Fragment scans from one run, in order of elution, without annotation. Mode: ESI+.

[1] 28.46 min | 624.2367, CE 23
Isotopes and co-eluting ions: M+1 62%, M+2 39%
{78.0019, 51}, {160.0100, 49}, {202.0657, 100}, {210.8051, 55}, {214.9004, 61}, {221.0850, 65}, {369.1233, 63}

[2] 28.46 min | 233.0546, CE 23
{69.6985, 18}, {86.5426, 15}, {100.6217, 18}, {111.0574, 16}, {125.6767, 16}, {233.0541, 100}

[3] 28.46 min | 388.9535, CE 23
{104.1275, 51}, {145.9960, 48}, {168.0251, 54}, {186.9760, 60}, {202.0889, 100}, {270.8791, 51}

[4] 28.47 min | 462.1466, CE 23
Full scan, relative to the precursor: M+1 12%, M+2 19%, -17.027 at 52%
{54.9678, 94}, {61.8937, 78}, {145.8416, 100}, {226.7832, 93}, {280.3121, 93}, {331.0493, 100}, {347.8545, 91}

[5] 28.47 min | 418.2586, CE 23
{50.9599, 95}, {80.8701, 99}, {182.1331, 100}, {293.2949, 94}

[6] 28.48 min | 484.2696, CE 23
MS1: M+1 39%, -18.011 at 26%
{87.0968, 88}, {118.1508, 80}, {156.8498, 77}, {193.8930, 88}, {234.0623, 76}, {286.0740, 77}, {343.2777, 89}, {455.8777, 97}, {484.2733, 100}

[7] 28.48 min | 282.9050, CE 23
{106.0490, 100}, {172.0267, 81}, {185.8736, 92}

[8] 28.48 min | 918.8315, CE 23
{179.8784, 91}, {180.2477, 99}, {299.4214, 97}, {352.5385, 91}, {473.3506, 100}, {793.3856, 93}

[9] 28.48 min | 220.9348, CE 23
{88.9779, 27}, {90.9765, 100}, {137.8390, 20}

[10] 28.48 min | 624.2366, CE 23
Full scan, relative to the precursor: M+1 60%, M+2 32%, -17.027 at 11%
{88.9784, 98}, {198.1615, 79}, {280.2615, 81}, {410.3860, 100}

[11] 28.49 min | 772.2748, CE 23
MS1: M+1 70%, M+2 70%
{129.8167, 78}, {217.2258, 88}, {227.2456, 100}, {342.9897, 96}

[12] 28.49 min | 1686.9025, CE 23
{503.6483, 78}, {1283.8982, 100}

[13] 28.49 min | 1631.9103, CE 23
{158.9017, 76}, {202.7580, 78}, {305.1725, 82}, {504.6826, 75}, {648.8056, 100}, {689.4311, 80}, {1086.1624, 91}, {1496.3851, 83}

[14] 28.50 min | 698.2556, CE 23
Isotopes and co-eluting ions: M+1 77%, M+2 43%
{189.2401, 36}, {191.2019, 46}, {209.0072, 47}, {221.0851, 61}, {239.0950, 91}, {295.1026, 87}, {369.1222, 100}

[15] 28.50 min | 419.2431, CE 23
{86.9255, 100}, {217.0761, 89}, {223.2240, 97}, {282.9419, 84}, {315.8704, 89}

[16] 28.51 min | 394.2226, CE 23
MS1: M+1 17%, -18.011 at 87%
{143.9342, 75}, {327.0182, 90}, {342.0362, 100}

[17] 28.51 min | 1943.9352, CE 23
{163.9764, 84}, {217.5421, 94}, {244.8797, 76}, {287.5517, 82}, {288.0744, 86}, {392.5949, 100}, {487.6603, 77}, {812.6090, 80}, {1227.8727, 94}, {1284.3129, 92}, {1345.9867, 81}, {1543.3380, 83}, {1668.7095, 88}, {1680.3263, 96}

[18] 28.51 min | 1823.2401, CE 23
{178.3996, 85}, {182.3912, 81}, {246.0453, 86}, {257.4443, 87}, {628.8268, 100}, {1274.1405, 96}, {1591.2422, 96}

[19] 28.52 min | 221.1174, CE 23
{49.9898, 9}, {72.9920, 9}, {90.9766, 57}, {198.8386, 9}, {202.0657, 16}, {221.1175, 100}

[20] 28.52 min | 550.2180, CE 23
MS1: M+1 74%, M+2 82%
{63.7048, 77}, {71.5628, 91}, {77.2917, 85}, {83.4278, 85}, {86.3179, 86}, {94.1769, 79}, {102.7236, 100}, {115.4386, 89}, {116.5950, 90}, {120.3588, 86}, {178.6660, 89}, {194.4580, 91}, {288.7910, 92}, {462.9510, 100}

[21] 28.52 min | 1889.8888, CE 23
{158.4038, 70}, {188.2437, 74}, {222.1946, 81}, {362.8844, 90}, {541.2747, 82}, {708.5648, 78}, {1170.4285, 100}

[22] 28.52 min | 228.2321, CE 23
{51.6669, 19}, {59.4996, 23}, {62.6581, 20}, {67.8394, 19}, {73.8238, 19}, {75.3926, 21}, {93.6498, 20}, {105.8404, 22}, {134.0099, 24}, {169.3722, 18}, {187.0578, 24}, {228.2324, 100}

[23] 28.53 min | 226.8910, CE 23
{55.0776, 88}, {70.0658, 97}, {121.9907, 92}, {143.9656, 100}, {147.9269, 95}, {226.8915, 82}

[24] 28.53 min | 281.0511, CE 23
{68.0033, 65}, {88.9781, 70}, {164.1535, 59}, {281.0525, 100}

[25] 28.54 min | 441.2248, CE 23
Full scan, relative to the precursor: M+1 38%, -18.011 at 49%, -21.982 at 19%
{53.0255, 5}, {80.9135, 5}, {139.0110, 5}, {243.0898, 5}, {304.3328, 6}, {441.2241, 100}

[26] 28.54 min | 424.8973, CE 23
{93.0287, 61}, {197.0406, 74}, {343.2647, 72}, {345.1047, 81}, {356.8489, 100}

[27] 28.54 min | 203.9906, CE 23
{88.9783, 12}, {128.9244, 10}, {203.9908, 100}

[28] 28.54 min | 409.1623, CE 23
{272.2407, 33}, {292.8334, 45}, {318.7933, 39}, {409.1621, 100}

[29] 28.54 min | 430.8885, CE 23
{50.9110, 46}, {56.0065, 43}, {62.0169, 40}, {78.9772, 43}, {93.0055, 42}, {130.9285, 47}, {138.0345, 41}, {286.2870, 46}, {361.0258, 100}

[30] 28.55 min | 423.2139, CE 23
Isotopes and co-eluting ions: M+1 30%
{83.0366, 15}, {89.0552, 17}, {111.9684, 18}, {131.8463, 16}, {235.1713, 14}, {235.7672, 15}, {241.8957, 15}, {397.0553, 17}, {423.2145, 100}

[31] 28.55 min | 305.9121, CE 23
{54.2879, 69}, {65.5432, 49}, {75.4154, 47}, {87.7781, 52}, {88.2347, 47}, {124.2252, 52}, {130.4412, 55}, {130.4474, 61}, {133.2571, 52}, {160.0028, 50}, {170.7093, 66}, {172.9750, 50}, {202.0656, 100}

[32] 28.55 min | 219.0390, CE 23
{95.8674, 19}, {97.0309, 18}, {209.0332, 18}, {219.0381, 100}

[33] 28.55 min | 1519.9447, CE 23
{179.3145, 57}, {202.0888, 100}, {363.1207, 50}, {414.3821, 57}, {421.3914, 49}, {1190.1542, 46}

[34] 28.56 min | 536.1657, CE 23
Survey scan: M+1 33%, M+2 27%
{59.0549, 32}, {151.1516, 35}, {247.9712, 33}, {256.9416, 33}, {281.0513, 34}, {292.2117, 28}, {299.0619, 100}, {305.9431, 27}, {333.3188, 25}, {365.2688, 30}, {415.0372, 75}, {474.2735, 31}

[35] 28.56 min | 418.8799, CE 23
{60.6800, 75}, {105.7319, 82}, {115.9834, 92}, {148.7384, 80}, {179.8129, 75}, {189.5159, 84}, {265.7599, 100}

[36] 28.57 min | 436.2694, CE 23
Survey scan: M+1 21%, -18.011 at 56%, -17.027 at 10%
{50.7723, 93}, {51.2699, 78}, {62.5277, 100}, {66.8526, 85}, {77.5841, 88}, {85.1959, 100}, {94.7202, 97}, {140.2834, 94}, {154.5781, 94}, {187.7315, 90}, {242.9648, 97}, {272.3194, 93}

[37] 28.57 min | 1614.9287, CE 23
{187.2735, 86}, {422.1559, 89}, {528.9601, 78}, {1016.2610, 100}

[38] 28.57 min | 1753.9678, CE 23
{202.0888, 100}, {227.8049, 52}, {236.4752, 52}, {353.3294, 61}, {391.3633, 58}, {466.9984, 56}, {775.5753, 64}

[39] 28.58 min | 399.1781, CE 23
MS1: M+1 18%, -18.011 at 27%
{150.0505, 3}, {173.8568, 3}, {202.0657, 4}, {287.0616, 2}, {399.1779, 100}

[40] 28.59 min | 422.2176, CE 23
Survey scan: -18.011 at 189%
{51.6230, 93}, {52.4677, 93}, {54.3156, 93}, {59.7115, 92}, {60.3525, 98}, {62.1946, 90}, {62.1993, 90}, {62.5555, 85}, {93.2716, 92}, {106.0988, 91}, {113.8309, 100}, {277.8548, 83}

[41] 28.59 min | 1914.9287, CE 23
{162.5646, 64}, {164.8360, 58}, {176.6649, 55}, {181.9279, 59}, {202.0659, 92}, {202.0888, 100}, {213.0411, 67}, {226.0165, 62}, {267.0969, 62}, {440.4017, 64}, {541.1390, 65}, {554.1483, 63}, {914.5737, 65}, {1040.6260, 65}

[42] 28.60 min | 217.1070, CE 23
{49.0555, 17}, {53.0220, 18}, {155.0706, 33}, {217.1068, 100}

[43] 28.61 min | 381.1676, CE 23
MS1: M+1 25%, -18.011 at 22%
{144.0536, 6}, {145.8439, 7}, {155.8031, 7}, {372.1943, 7}, {381.1674, 100}

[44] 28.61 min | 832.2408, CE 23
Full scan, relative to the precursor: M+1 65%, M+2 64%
{106.8864, 9}, {197.7806, 9}, {221.0853, 15}, {265.9058, 9}, {281.0525, 10}, {284.0935, 10}, {299.0619, 28}, {355.0693, 100}, {415.0360, 18}, {429.0891, 22}, {490.8746, 9}, {503.1121, 17}, {692.0583, 9}

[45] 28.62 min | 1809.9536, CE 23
{192.1456, 58}, {202.0658, 100}, {208.1460, 57}, {228.3081, 58}, {250.3176, 51}, {421.4602, 56}, {465.1333, 54}, {628.0555, 58}, {628.1377, 60}

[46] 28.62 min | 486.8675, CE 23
{110.9247, 89}, {121.0441, 84}, {220.1864, 99}, {253.2597, 100}

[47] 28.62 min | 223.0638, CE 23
{69.8930, 23}, {74.8928, 16}, {223.0633, 100}

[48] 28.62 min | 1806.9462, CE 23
{155.8977, 98}, {179.9751, 78}, {201.0630, 76}, {810.9551, 86}, {1217.8170, 100}

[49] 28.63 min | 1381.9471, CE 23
{247.2895, 96}, {346.2585, 86}, {569.3978, 81}, {572.0518, 89}, {708.7484, 81}, {838.2822, 100}

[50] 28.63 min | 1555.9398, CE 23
{189.2403, 88}, {221.7766, 96}, {249.0649, 95}, {256.9227, 92}, {790.4020, 100}

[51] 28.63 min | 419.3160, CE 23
{75.0967, 93}, {80.0024, 99}, {112.1518, 81}, {145.1261, 100}, {274.9466, 87}

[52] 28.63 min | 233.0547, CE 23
{123.9044, 14}, {165.9254, 16}, {177.0247, 14}, {220.1009, 12}, {233.0541, 100}

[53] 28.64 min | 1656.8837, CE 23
{192.2982, 84}, {262.3068, 82}, {279.7755, 82}, {290.9647, 91}, {433.2709, 85}, {1490.8580, 100}

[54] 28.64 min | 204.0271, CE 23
{45.8627, 11}, {52.2894, 11}, {65.1534, 12}, {90.3497, 12}, {96.6760, 12}, {125.7045, 12}, {204.0268, 100}

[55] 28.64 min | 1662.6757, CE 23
{238.3176, 92}, {714.9706, 93}, {821.6384, 90}, {1167.0320, 100}, {1377.4166, 93}, {1430.6827, 97}

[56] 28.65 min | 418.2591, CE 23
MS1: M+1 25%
{75.0295, 90}, {87.0911, 100}, {97.1279, 87}, {152.9222, 88}, {161.9980, 94}, {183.1552, 93}, {327.1902, 88}, {379.3161, 90}

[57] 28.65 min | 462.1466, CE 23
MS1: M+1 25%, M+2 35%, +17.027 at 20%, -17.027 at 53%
{56.9753, 88}, {62.9818, 88}, {64.0454, 90}, {92.9400, 99}, {95.9783, 98}, {124.1576, 100}, {172.1299, 92}, {184.2147, 90}, {192.1925, 93}, {212.1094, 99}, {309.2259, 90}

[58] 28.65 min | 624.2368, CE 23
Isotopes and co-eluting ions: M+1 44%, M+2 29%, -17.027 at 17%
{65.9445, 94}, {73.0995, 81}, {222.8386, 100}, {320.2116, 97}

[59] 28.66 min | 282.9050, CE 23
{56.9558, 99}, {58.9176, 82}, {73.9589, 100}, {76.9558, 87}, {85.0915, 90}, {88.0261, 97}, {108.1365, 94}, {165.0854, 85}

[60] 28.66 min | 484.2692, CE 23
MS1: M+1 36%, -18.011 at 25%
{52.2939, 83}, {55.6759, 83}, {86.9822, 75}, {174.6679, 89}, {179.6471, 75}, {186.9976, 100}, {293.6062, 88}

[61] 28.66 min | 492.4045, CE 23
{110.1143, 87}, {134.8201, 97}, {141.0363, 86}, {351.4214, 100}

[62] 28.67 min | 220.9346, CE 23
{51.0421, 13}, {51.0438, 13}, {65.0653, 14}, {90.9766, 100}, {141.1320, 13}, {199.7746, 15}, {210.8001, 14}

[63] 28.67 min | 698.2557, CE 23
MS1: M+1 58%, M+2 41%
{80.9479, 77}, {96.0680, 48}, {181.0603, 48}, {239.0955, 81}, {251.7338, 49}, {261.9396, 54}, {295.1031, 98}, {365.3283, 50}, {369.1223, 100}, {385.4571, 52}, {400.8830, 58}, {421.0331, 52}, {566.3986, 49}, {656.1586, 47}

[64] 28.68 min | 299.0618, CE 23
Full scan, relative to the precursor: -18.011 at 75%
{50.0461, 67}, {93.0517, 65}, {105.0818, 65}, {217.0679, 61}, {223.8667, 72}, {299.0635, 100}

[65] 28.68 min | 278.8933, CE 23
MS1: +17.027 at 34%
{51.9166, 84}, {132.0908, 83}, {136.0633, 100}

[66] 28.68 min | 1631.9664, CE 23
{259.0648, 100}, {378.4090, 96}

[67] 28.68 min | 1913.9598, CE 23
{153.1438, 84}, {167.2731, 87}, {172.9068, 77}, {175.1894, 100}, {290.9845, 80}, {426.1780, 74}, {1064.7125, 96}

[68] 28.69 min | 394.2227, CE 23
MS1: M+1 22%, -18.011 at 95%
{67.9651, 82}, {73.9182, 92}, {80.9642, 100}, {154.8880, 83}, {156.1410, 84}, {165.1209, 86}, {317.8103, 89}

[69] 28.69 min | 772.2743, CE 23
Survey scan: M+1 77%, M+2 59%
{219.9283, 69}, {221.0846, 100}, {295.1043, 69}, {378.4177, 72}, {752.5184, 83}

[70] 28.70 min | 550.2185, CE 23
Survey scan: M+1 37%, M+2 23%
{64.8165, 60}, {67.8282, 61}, {78.5833, 57}, {79.7347, 60}, {112.6145, 62}, {129.6098, 64}, {178.2799, 59}, {202.0655, 100}, {264.5727, 61}, {310.9839, 65}, {333.5928, 59}, {385.5656, 66}, {439.9253, 68}

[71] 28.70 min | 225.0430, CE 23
{99.8521, 40}, {104.0855, 38}, {120.9006, 40}, {202.0656, 55}, {225.0432, 100}

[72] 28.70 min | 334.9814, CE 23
{82.8692, 47}, {91.1105, 55}, {133.1774, 65}, {146.8727, 46}, {152.1261, 44}, {176.7907, 51}, {183.9745, 49}, {205.0233, 100}, {247.8162, 52}, {295.8244, 56}

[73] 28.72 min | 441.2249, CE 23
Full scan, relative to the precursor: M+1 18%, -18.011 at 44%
{81.0608, 5}, {103.9098, 5}, {112.8558, 5}, {183.0719, 5}, {202.0655, 7}, {207.7559, 4}, {225.8006, 5}, {404.3756, 5}, {441.2240, 100}

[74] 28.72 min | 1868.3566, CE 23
{153.4413, 93}, {172.0428, 88}, {225.0501, 84}, {268.9962, 90}, {345.1989, 100}, {629.2470, 89}, {782.7499, 96}

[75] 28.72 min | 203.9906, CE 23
{110.9894, 14}, {192.2292, 14}, {203.9907, 100}

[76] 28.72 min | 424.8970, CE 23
{56.9740, 100}, {252.2668, 88}

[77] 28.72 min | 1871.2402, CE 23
{186.6897, 86}, {187.7488, 83}, {228.8778, 90}, {288.4259, 99}, {407.6219, 88}, {413.5457, 97}, {432.3521, 90}, {586.1885, 100}, {614.8359, 89}, {695.1793, 92}, {730.9006, 89}, {815.4247, 98}, {1000.3755, 87}

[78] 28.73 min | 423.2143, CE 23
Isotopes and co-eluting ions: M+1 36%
{56.9550, 10}, {70.8831, 13}, {98.0370, 10}, {122.0961, 13}, {150.1261, 11}, {160.8361, 13}, {181.1321, 12}, {231.1755, 15}, {423.2128, 100}

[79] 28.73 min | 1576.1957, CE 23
{151.2367, 74}, {157.0338, 70}, {158.5115, 78}, {164.2037, 87}, {183.6170, 79}, {582.8474, 90}, {668.0698, 100}, {711.5227, 87}, {714.3071, 84}, {1408.6249, 91}

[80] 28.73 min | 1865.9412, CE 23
{167.7028, 85}, {246.6909, 89}, {283.9308, 84}, {544.2407, 83}, {924.4629, 94}, {1233.7101, 100}

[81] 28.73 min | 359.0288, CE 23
{51.9095, 87}, {53.8290, 89}, {66.7646, 90}, {156.6804, 100}, {172.7815, 93}, {214.4123, 91}

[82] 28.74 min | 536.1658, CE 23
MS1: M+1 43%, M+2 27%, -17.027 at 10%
{60.0278, 26}, {87.9161, 21}, {135.9706, 27}, {215.9210, 26}, {281.0513, 27}, {289.3584, 22}, {299.0615, 100}, {415.0384, 55}, {503.1056, 39}

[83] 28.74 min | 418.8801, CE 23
{54.0557, 78}, {86.0911, 76}, {185.8921, 74}, {195.8229, 74}, {212.2050, 90}, {234.0120, 100}, {261.0481, 76}, {350.8930, 91}, {360.0446, 86}

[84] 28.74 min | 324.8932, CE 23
{70.0883, 75}, {184.9483, 100}, {202.9026, 80}, {205.0234, 95}, {229.1199, 78}

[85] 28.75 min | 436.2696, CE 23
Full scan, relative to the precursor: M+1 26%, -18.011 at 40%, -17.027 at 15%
{111.9526, 100}, {154.1013, 90}, {157.9304, 77}, {185.1987, 85}, {429.4819, 87}

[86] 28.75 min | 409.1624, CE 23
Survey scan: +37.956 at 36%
{62.9697, 26}, {67.0432, 28}, {70.0801, 27}, {93.9382, 26}, {210.7683, 28}, {215.8600, 26}, {223.2452, 26}, {409.1628, 100}

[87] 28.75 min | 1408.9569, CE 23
{264.8460, 84}, {301.2258, 82}, {336.4113, 83}, {398.4195, 71}, {766.5247, 80}, {936.2556, 76}, {1173.6047, 100}, {1232.3120, 94}

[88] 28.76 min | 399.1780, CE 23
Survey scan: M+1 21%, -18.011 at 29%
{53.9881, 2}, {123.9580, 2}, {223.0865, 2}, {245.9323, 2}, {399.1776, 100}

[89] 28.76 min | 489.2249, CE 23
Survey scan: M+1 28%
{87.8795, 8}, {333.6859, 8}, {369.2378, 8}, {400.9844, 9}, {489.2245, 100}

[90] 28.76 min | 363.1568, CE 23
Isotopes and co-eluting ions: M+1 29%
{56.0388, 22}, {78.0036, 23}, {88.0772, 22}, {95.1242, 26}, {102.9386, 27}, {155.1563, 29}, {159.0458, 28}, {202.0657, 52}, {363.1566, 100}

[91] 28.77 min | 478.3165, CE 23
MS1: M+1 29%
{200.8245, 78}, {324.2504, 100}, {362.7477, 84}, {426.0261, 89}

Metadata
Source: Homo sapiens
Instrument: Thermo Orbitrap Exploris 240
Preparation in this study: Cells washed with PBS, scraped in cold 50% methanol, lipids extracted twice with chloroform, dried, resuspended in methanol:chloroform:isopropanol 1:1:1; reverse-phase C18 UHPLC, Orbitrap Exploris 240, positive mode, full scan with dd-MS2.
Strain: HFF-hTERT fibroblasts
Treatment: mock infection
Time: 72 hours post infection
Material: cultured fibroblast cells
Title: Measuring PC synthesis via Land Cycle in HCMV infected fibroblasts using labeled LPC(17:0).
